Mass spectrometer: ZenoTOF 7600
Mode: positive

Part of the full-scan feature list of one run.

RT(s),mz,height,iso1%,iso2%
314,1355.078,1.9e2,-,-
314,1160.073,4.2e2,-,-
314,1147.837,3.9e2,-,-
314,1255.993,3.9e2,-,-
314,746.398,3.1e2,-,-
314,1065.420,4.7e2,-,-
314,667.178,4.4e2,-,-
314,1005.466,3.6e2,-,-
314,1243.577,2.6e2,-,-
314,1356.353,2.4e2,-,-
314,1692.992,1.9e2,-,-
314,1147.609,6.9e2,-,-
314,1159.531,4.9e2,-,-
314,794.001,4.3e2,-,-
314,1370.174,3.7e2,-,-
314,785.365,2.9e2,-,-
314,877.583,2.5e2,-,-
314,878.233,2.3e2,-,-
314,1370.084,4.3e2,-,-
314,887.648,4.2e2,-,-
314,1077.426,3.5e2,-,-
314,793.895,2.2e2,-,-
314,754.400,2.2e2,-,-
315,785.523,8.0e2,-,-
315,1159.921,4.7e2,-,-
315,838.277,4.1e2,-,-
315,1370.356,3.0e2,-,-
315,943.060,2.4e2,-,-
315,1066.139,3.5e2,-,-
315,746.195,3.5e2,-,-
315,1077.286,2.9e2,-,-
315,746.248,2.6e2,-,-
315,801.858,2.0e2,-,-
315,838.053,5.6e2,-,-
315,1370.630,4.6e2,-,-
315,746.401,4.1e2,-,-
315,1077.139,3.7e2,-,-
315,1256.578,3.5e2,-,-
315,1076.852,3.3e2,-,-
315,1005.398,3.2e2,-,-
315,785.366,3.0e2,-,-
315,942.874,7.1e2,-,-
315,942.686,4.4e2,-,-
315,887.586,3.8e2,-,-
315,1243.409,3.6e2,-,-
315,1077.501,2.4e2,-,-
315,994.593,5.6e2,-,-
315,785.418,5.3e2,-,-
315,1159.766,4.9e2,-,-
315,829.387,3.7e2,-,-
315,887.294,3.1e2,-,-
315,887.176,2.9e2,-,-
315,994.461,2.6e2,-,-
315,1160.152,2.5e2,-,-
315,746.547,2.4e2,-,-
315,1065.635,5.9e2,-,-
315,877.701,5.0e2,-,-
315,1146.989,4.5e2,-,-
315,837.999,4.4e2,-,-
315,794.159,6.1e2,-,-
316,1147.761,4.6e2,-,-
316,878.112,4.1e2,-,-
316,1507.792,3.8e2,-,-
316,1256.997,2.0e2,-,-
316,1492.188,1.8e2,-,-
316,994.926,7.2e2,-,-
316,1065.562,4.4e2,-,-
316,785.524,6.2e2,-,-
316,794.262,2.7e2,-,-
316,1256.160,5.1e2,-,-
316,1256.748,4.8e2,-,-
316,1159.534,3.6e2,-,-
316,794.210,3.1e2,-,-
316,887.766,2.1e2,-,-
316,887.411,5.8e2,-,-
316,887.352,4.7e2,-,-
316,932.931,4.5e2,-,-
316,837.944,2.8e2,-,-
316,1370.812,2.6e2,-,-
316,1242.322,2.5e2,-,-
316,1077.210,3.0e2,-,-
317,932.496,5.6e2,-,-
317,887.292,4.6e2,-,-
317,838.055,4.4e2,-,-
317,1159.996,4.0e2,-,-
317,785.786,3.5e2,-,-
317,1076.926,3.3e2,-,-
317,1146.914,2.8e2,-,-
317,1243.492,2.2e2,-,-
317,746.446,3.8e2,-,-
317,943.000,3.4e2,-,-
317,794.103,2.8e2,-,-
317,587.037,5.3e2,-,-
317,878.114,4.8e2,-,-
317,942.561,2.9e2,-,-
317,1160.152,1.9e2,-,-
317,887.590,1.9e2,-,-
317,794.158,5.5e2,-,-
317,994.993,4.8e2,-,-
317,1065.205,3.1e2,-,-
